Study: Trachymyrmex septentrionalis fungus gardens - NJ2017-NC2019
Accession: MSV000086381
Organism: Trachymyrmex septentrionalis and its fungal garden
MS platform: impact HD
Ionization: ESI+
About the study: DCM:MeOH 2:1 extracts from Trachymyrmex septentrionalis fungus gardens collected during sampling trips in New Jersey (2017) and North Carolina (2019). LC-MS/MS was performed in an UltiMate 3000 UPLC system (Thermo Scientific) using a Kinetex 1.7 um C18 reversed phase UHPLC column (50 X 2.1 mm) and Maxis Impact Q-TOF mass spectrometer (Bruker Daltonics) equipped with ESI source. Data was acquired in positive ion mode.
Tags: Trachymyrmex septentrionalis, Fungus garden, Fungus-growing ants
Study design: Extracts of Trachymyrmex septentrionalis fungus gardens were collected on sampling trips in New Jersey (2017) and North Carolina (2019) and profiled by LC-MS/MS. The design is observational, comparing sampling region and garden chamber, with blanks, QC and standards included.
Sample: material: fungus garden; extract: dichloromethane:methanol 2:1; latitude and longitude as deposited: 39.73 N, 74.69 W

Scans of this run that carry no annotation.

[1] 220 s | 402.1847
299.1530,100
145.0418,43
253.1441,27
300.1561,22
327.1486,13
147.0575,12
299.1179,8
199.0565,7
281.1417,7
238.1208,6
254.1473,5
146.0461,4
143.0619,4
225.1474,4
301.1614,3

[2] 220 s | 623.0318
623.0316,100
540.0038,91
477.9861,35
558.0164,33
393.9640,20
475.9901,18
455.9842,16
415.9662,14
413.9719,12
331.9448,10
541.0071,9
351.9511,7
289.9319,6
457.9790,5
333.9397,5
395.9619,5
478.9862,5
353.9467,4
329.9491,4
287.9346,4
269.9240,4
559.0206,4
291.9279,4

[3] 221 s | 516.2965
208.0467,100
125.9975,50
462.2635,47
337.2435,43
513.3152,29
338.2472,19
147.9821,13
213.1472,12
514.3217,12
463.2696,12
159.0942,11
173.1111,9
480.2752,9
254.1868,8
319.2338,8
209.0494,8
516.2927,8
227.1254,7
211.1318,6
171.0967,6
255.1964,6
147.0950,6
119.0594,6
227.1603,6
299.1537,6
229.1413,6
185.1134,6
187.1288,6

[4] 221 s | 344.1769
299.1534,100
145.0419,76
253.1445,31
147.0574,22
300.1557,19
281.1422,14
238.1209,13
199.0558,12
143.0625,11
146.0450,11
327.1506,8
254.1483,8
173.0755,8
114.1003,6
225.1449,6
133.0779,5
216.0831,5
197.0764,5
137.0710,5
301.1632,5
107.0578,4
157.0794,4
119.0596,4
176.0519,4
239.1248,4
145.0782,4
328.1814,3
171.0607,3

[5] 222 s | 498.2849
125.9967,100
337.2431,38
355.2548,35
480.2723,23
319.2325,18
356.2596,12
159.0954,11
462.2617,10
338.2472,9
211.1306,7
161.1101,7
213.1460,6
147.0938,6
199.1306,6
481.2796,5
145.0796,5
107.9842,5
320.2361,5
185.1124,4
463.2662,4
157.0790,4
95.0569,4
126.9995,4
177.1066,4
208.0474,4
189.1086,4
127.9934,4
255.1604,4

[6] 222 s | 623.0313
623.0316,100
540.0035,93
477.9852,37
558.0146,31
393.9638,23
475.9906,20
455.9827,18
413.9714,12
415.9666,10
331.9433,10
541.0067,9
351.9517,8
457.9800,6
289.9313,6
353.9487,5

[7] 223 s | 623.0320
623.0323,100
540.0044,99
477.9849,39
558.0162,33
393.9642,22
475.9898,22
455.9839,20
413.9714,14
415.9670,13
541.0057,12
331.9445,10
351.9511,9
289.9327,7
457.9785,6
329.9490,5
287.9368,5
291.9270,5
353.9485,4
478.9873,4
373.9562,4
290.9166,4
559.0166,4
349.9552,4
269.9241,4
395.9608,4
352.9381,4

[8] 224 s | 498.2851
125.9965,100
355.2542,17
337.2433,15
480.2729,11
319.2330,10
159.0954,10
338.2463,6
173.1113,6
356.2607,5
496.2685,5
147.0946,5
127.9932,5
211.1298,5
199.1283,4
462.2667,4
161.1115,4
107.9847,4
119.0600,4
353.2400,4
145.0769,3
498.2822,3
185.1139,3
175.1289,3

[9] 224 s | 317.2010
163.0906,100
145.0785,72
197.1127,65
149.0738,57
317.2001,56
147.0932,53
253.1806,53
105.0417,51
209.1009,48
211.1312,47
121.0758,44
271.1922,35
107.0580,33
119.0593,33
133.0787,32
171.0961,31
93.0403,31
131.0615,26
143.0618,25
159.0959,25
155.0628,23
299.1877,22
157.0803,21
175.0923,21
185.1123,19
213.1474,19
193.1030,19
173.1124,19

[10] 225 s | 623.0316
623.0320,100
540.0040,96
477.9857,35
558.0156,33
393.9645,23
475.9897,21
455.9832,17
415.9661,14
413.9720,13
541.0055,10
331.9448,9
351.9518,9
289.9316,7
457.9774,5
373.9579,5
478.9901,5
317.0552,5
353.9486,5
291.9265,5
333.9393,5
287.9370,5
395.9613,5
125.9664,4
290.9145,4
269.9242,4

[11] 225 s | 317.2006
189.0355,100
215.0535,39
201.0373,19
147.0944,13
163.0908,13
117.0440,13
119.0597,12
121.0755,11
190.0392,11
145.0769,10
253.1804,10
133.0769,9
149.0736,9
159.0967,9
317.1990,9
155.0642,8
129.0444,8
199.0941,8
209.1009,8
131.0588,8
143.0625,8
171.0594,7
197.1141,7
157.0773,7
107.0581,7
175.0922,6
271.1198,6
183.0980,6

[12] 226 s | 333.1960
315.0388,100
331.0708,80
315.1124,31
316.0444,24
270.0398,24
269.1043,10
301.0228,10
287.0436,9
205.0319,9
269.1777,9
211.1319,9
157.0815,9
105.0423,9
333.1930,9
187.0187,9
273.0243,8
145.0784,7
159.0957,7
245.1015,6
119.0592,6
135.0938,6
302.0306,6
155.0634,6
133.0752,5
147.0932,5
286.0352,5
189.0340,5
143.0609,5

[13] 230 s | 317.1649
189.0723,100
171.0603,33
201.0728,18
317.1638,15
157.0430,13
215.0898,13
190.0754,11
145.0419,10
147.0576,9
143.0628,8
227.1275,8
209.1158,7
129.0446,6
195.0987,5
253.1462,5
145.0781,4
271.1557,4
172.0637,4
175.0551,3
155.0639,3
181.0813,3

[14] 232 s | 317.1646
189.0722,100
171.0600,36
201.0734,18
157.0431,14
215.0898,12
317.1647,12
145.0418,11
190.0753,11
147.0571,9
143.0622,9
227.1271,9
129.0457,7
209.1158,7
253.1441,5
172.0645,5
146.0489,4
131.0609,4
145.0786,4
175.0554,4
195.0988,4
181.0812,4
271.1563,4
157.0784,3
159.0584,3

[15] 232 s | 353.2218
353.2216,100
351.2051,25
159.0941,24
133.0775,19
145.0777,19
171.0974,18
269.1800,17
173.1115,17
105.0419,16
107.0599,14
131.0614,14
135.0939,13
121.0753,13
93.0415,13
95.0577,13
143.0612,13
161.1120,13
119.0598,12
287.1867,12
195.0953,11
165.0706,11
197.1147,11
189.1088,10
149.0745,10
241.1785,10
288.1940,9
163.0890,9
147.0920,9

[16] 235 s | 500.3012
464.2789,100
125.9970,69
201.1454,42
208.0470,42
339.2586,35
215.1637,33
465.2871,33
175.1282,31
147.0937,26
161.1103,25
149.1090,25
187.1278,25
189.1460,24
483.3085,24
497.3210,24
133.0775,22
190.0316,22
173.1122,22
159.0947,21
185.1134,21
321.2450,21
145.0784,20
135.0927,20
119.0598,19
215.1268,18
121.0753,18
497.2851,17
485.3214,17

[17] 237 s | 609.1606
301.0596,100
147.0213,53
302.0632,17
277.1667,7
148.0248,6
313.1692,5
331.1795,5
119.0229,4
165.0338,3

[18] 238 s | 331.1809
203.0892,100
159.0590,43
313.1698,23
331.1810,22
145.0417,19
171.0601,16
215.0902,14
267.1612,12
204.0926,11
239.1285,9
185.0771,9
285.1367,9
229.1069,8
157.0792,8
211.0951,7
161.0748,7
188.0640,7
143.0623,6
133.0405,6
227.1275,6
163.0540,6
160.0634,6
252.1372,5
157.0429,5
131.0611,5
173.0757,5
285.1736,5
171.0964,4

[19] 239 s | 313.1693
159.0590,100
313.1693,32
185.0769,28
211.0942,14
252.1371,13
145.0413,10
131.0617,10
160.0625,10
157.0803,8
267.1618,8
197.0784,8
195.0991,6
183.0974,5
269.1761,5
129.0450,4
145.0784,4
251.1660,4
169.0806,4
237.1136,4
143.0624,4
253.1425,4
171.0968,3

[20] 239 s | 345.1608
217.0694,100
243.0876,23
157.0793,19
177.0351,16
218.0732,13
253.1452,13
229.0718,12
299.1512,11
345.1609,11
155.0638,10
235.1331,8
203.0889,7
143.0621,7
281.1410,6
197.0786,5
161.0383,5
331.1801,4
145.0419,4
171.0593,4
203.0507,4
313.1699,4
244.0896,3
254.1476,3

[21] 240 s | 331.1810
203.0891,100
159.0588,36
331.1806,23
313.1695,20
171.0601,16
145.0418,16
215.0898,14
267.1616,11
204.0928,11
229.1069,9
157.0795,8
185.0773,8
188.0641,7
161.0744,7
285.1365,7
239.1284,6
227.1272,6
143.0623,6
157.0430,6
160.0641,5
211.0942,5
163.0542,5
133.0402,5
252.1368,5
131.0609,4
189.0713,4
285.1731,4
173.0753,4

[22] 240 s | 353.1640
353.1640,100
131.0618,11
133.0773,11
121.0748,10
159.0961,10
351.2080,8
147.0940,8
161.0763,7
149.1104,7
171.0955,7
201.1078,7
201.1456,7
173.1155,7
157.0811,7
119.0588,7
163.0901,7
269.1755,6
135.0927,6
105.0421,6
107.0588,6
185.0761,6
175.1268,5
287.1897,5
147.0580,5
95.0559,4
161.1122,4
271.1944,4
199.1298,4

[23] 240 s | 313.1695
159.0590,100
313.1693,33
185.0771,25
252.1360,14
160.0627,13
211.0946,12
131.0608,10
145.0422,10
157.0793,10
267.1613,7
197.0788,7
129.0443,4
212.1012,4
161.0746,4
237.1130,4
91.0245,3
203.0889,3
107.0578,3
196.1891,3
186.0810,3
171.0966,3
294.2669,3
143.0619,3

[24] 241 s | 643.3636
313.1701,100
331.1806,58
185.0763,21
314.1744,17
332.1861,15
309.1917,11
641.3587,11
203.0884,10
315.1818,8
314.2945,8
267.1638,7
641.3145,6
285.1770,5
361.1894,5
302.0635,4
293.2002,4
333.1932,4
285.1381,4
211.1194,4
207.0822,4
231.0843,4
640.3334,3
107.0591,3
317.2003,3
147.0570,3
187.0939,3
467.3129,3
177.0345,3

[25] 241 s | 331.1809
203.0888,100
159.0593,22
331.1808,21
171.0604,20
215.0904,13
145.0422,13
313.1693,11
204.0922,11
267.1609,10
229.1062,10
161.0745,9
157.0801,8
188.0643,7
185.0765,7
157.0433,7
109.0740,7
163.0548,7
227.1266,6
165.0698,6
145.0785,6
209.1157,6
147.0571,6
239.1270,5
160.0662,5
143.0630,5
171.0967,4
211.0966,4
285.1734,4

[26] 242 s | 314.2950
314.2950,100
187.0562,63
213.0739,14
156.1525,10
199.0573,10
188.0595,8
159.0590,8
296.2862,6
171.0592,5
157.0436,5
93.0403,4
145.0415,4
121.0750,3
203.0889,3
227.1272,3
95.0564,3
109.0738,3
185.0758,3
135.0920,2
214.0770,2
312.2783,2
146.0957,2
107.0577,2
269.1411,2
197.0791,2
81.0382,2
117.0426,2

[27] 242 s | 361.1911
361.1903,100
315.1466,30
133.0759,16
161.0348,13
109.0383,12
157.0818,12
359.1709,11
316.1510,11
123.0546,11
107.0594,11
275.2288,11
187.0579,10
119.0592,10
121.0766,9
213.0744,9
159.0591,9
147.0578,8
91.0256,8
186.0902,8
149.1117,8
131.0621,8
129.0441,7
109.0753,7
95.0559,7
175.0905,7
143.0627,7
299.1562,6
229.1790,6

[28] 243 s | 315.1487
187.0563,100
213.0742,25
199.0574,17
188.0597,10
171.0604,9
157.0432,9
315.1483,6
145.0416,5
159.0589,5
227.1271,4
269.1408,4
173.0396,4
214.0781,3

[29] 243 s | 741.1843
147.0213,100
287.0432,25
148.0249,11
165.0338,6
119.0234,5
288.0465,4

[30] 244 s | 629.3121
315.1490,100
187.0567,42
316.1526,23
269.1407,9
317.1997,7
188.0597,7
314.2979,6
317.1569,4

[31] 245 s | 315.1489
187.0565,100
213.0741,25
199.0574,17
188.0599,10
171.0603,9
157.0434,9
315.1487,6
159.0587,5
145.0412,4
269.1409,4
227.1270,4
214.0775,3
173.0390,3

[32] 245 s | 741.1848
147.0213,100
287.0432,26
148.0247,10
119.0234,5
165.0340,5
288.0464,4

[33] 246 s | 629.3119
315.1478,100
351.2034,24
316.1517,19
187.0561,18
629.3195,18
353.2231,16
317.2002,16
349.1911,16
627.3339,14
301.0658,12
277.1287,12
375.2044,12
269.1407,11
351.1672,10
245.0989,8
373.1895,8
355.1742,8
627.2762,7
227.1264,7
149.0719,7
331.1729,7
261.0975,7
147.0219,7
350.1926,6
317.1643,6
347.1808,6
109.0743,6
177.1081,6

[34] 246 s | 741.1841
147.0213,100
287.0432,26
148.0248,10
119.0233,5
288.0460,5

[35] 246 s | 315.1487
187.0565,100
300.0520,66
213.0749,42
199.0571,19
299.0421,17
315.1516,14
301.0552,12
157.0440,12
188.0620,12
149.0736,11
159.0588,10
272.0556,9
171.0597,9
211.1311,8
161.0390,7
197.0778,7
147.0573,6
189.0739,6
109.0746,5
227.1247,5
105.0421,5
121.0752,5
253.1838,5
269.1397,5
197.1149,5
271.1937,5
155.0636,5
159.0955,5

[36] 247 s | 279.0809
201.0283,100
279.0815,81
219.0404,67
173.0312,13
220.0431,12
202.0330,11
183.0176,3

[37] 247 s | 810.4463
310.1173,100
166.0651,86
228.0862,85
292.1066,71
274.0951,50
256.0844,43
120.0547,23
311.1218,23
229.0875,17
293.1092,17
246.0976,16
495.3109,12
147.0209,11
164.0492,10
437.2989,10
184.0553,10
807.4546,9
264.1117,9
349.1892,8
421.3088,8
465.2978,8
500.2945,8
250.0939,7
497.3207,7
792.4346,7
127.0511,7
461.2388,7
529.3510,7

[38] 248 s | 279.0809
201.0285,100
219.0406,84
279.0803,81
202.0317,13
173.0302,9
220.0437,7
183.0186,6
171.0154,3

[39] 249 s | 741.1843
147.0212,100
287.0435,27
184.0531,11
148.0242,8
119.0237,5
739.4089,4
409.1554,3
288.0495,3

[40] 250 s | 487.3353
487.3381,100
121.0758,33
147.0553,24
485.3221,22
175.1305,21
177.0708,21
485.2793,19
107.0579,19
147.0930,18
485.2473,18
469.3271,17
189.1458,17
185.1152,16
109.0739,16
133.0772,15
135.0930,15
173.1122,15
129.0420,15
231.1226,13
157.0792,13
161.1099,13
249.1324,12
159.0956,12
199.1305,12
329.2017,12
145.0770,11
187.1306,11
191.1233,11

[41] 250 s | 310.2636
250.2388,100
310.2634,97
251.2415,13
308.2475,6
142.0620,5
194.1736,5
95.0556,4
124.0860,3
252.2458,3

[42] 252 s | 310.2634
250.2391,100
310.2634,72
251.2423,10
194.1722,7
81.0395,5
124.0870,5
142.0625,4
93.0426,4
196.1872,4
95.0563,4
109.0745,3

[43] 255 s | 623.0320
623.0312,100
540.0040,88
477.9854,33
558.0153,30
393.9648,21
475.9899,17
455.9837,16
415.9661,12
413.9709,11
331.9444,10
351.9518,9
541.0084,8
289.9319,7
457.9774,5
269.9256,5
291.9272,4
373.9562,4
559.0167,4
329.9482,4
290.9174,4
353.9479,4

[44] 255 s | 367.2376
367.2376,100
95.0556,14
121.0754,9
81.0381,8
365.1886,8
133.0794,8
123.0910,8
365.2186,7
137.0724,7
161.1120,6
233.0671,6
159.0966,6
157.0791,6
119.0597,6
143.0630,6
145.0774,6
85.0354,5
131.0611,5
177.1097,5
171.0950,5
207.0816,5
163.1266,5
150.1131,5
237.0949,5
135.0553,5
149.0727,5
215.1595,5
181.0643,4

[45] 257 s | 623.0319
623.0322,100
540.0042,94
477.9851,34
558.0159,31
393.9641,22
475.9899,21
455.9835,16
413.9717,15
415.9666,13
331.9438,11
541.0074,11
289.9320,6
351.9509,6
457.9805,6
353.9484,5
478.9854,5
311.9382,4
329.9481,4
395.9613,4
373.9572,4
269.9258,4

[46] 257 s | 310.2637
250.2390,100
310.2640,81
251.2422,19
124.0873,8
142.0630,6
124.0496,6

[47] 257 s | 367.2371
367.2361,100
145.0784,13
107.0583,12
365.2155,12
365.1871,11
105.0432,11
109.0740,9
125.0701,8
349.1925,7
147.0559,6
153.0706,6
259.1227,6
165.0687,5
215.1328,5
241.1433,5
195.0797,5
157.0778,5
211.1286,5
287.1855,5
147.0941,5
133.0773,5

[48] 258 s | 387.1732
105.0419,100
121.0391,19
106.0456,16
93.0399,12
119.0225,6
91.0253,5
103.0264,4
145.0787,3

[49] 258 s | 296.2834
278.2715,100
296.2833,72
196.1875,18
279.2744,13
156.1532,12
93.0404,10
250.2387,10
95.0565,10
81.0385,9
79.0233,6
236.2216,5
110.0693,5
294.2663,5
83.0537,5
280.2829,5
107.0580,4
109.0746,4
67.0204,3
121.0752,3
91.0250,3

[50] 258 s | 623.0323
623.0320,100
540.0039,93
477.9854,35
558.0161,26
475.9909,20
455.9827,19
393.9644,18
413.9706,12
415.9655,11
541.0056,10
331.9448,9
289.9315,7
351.9501,7
457.9793,6
353.9485,5
269.9261,4
291.9271,4

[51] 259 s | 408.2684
273.2083,100
362.2609,95
149.1093,93
121.0751,84
175.1277,75
255.1967,64
191.1240,62
301.2043,54
161.1115,49
186.0944,45
147.0943,43
177.1086,42
90.0248,38
280.1761,37
214.1284,37
159.0956,36
109.0741,31
139.0889,31
283.1940,30
133.0759,29
135.0926,29
228.1453,29
145.0765,28
274.2133,27
163.1295,26
107.0584,26
93.0407,25
199.1321,25
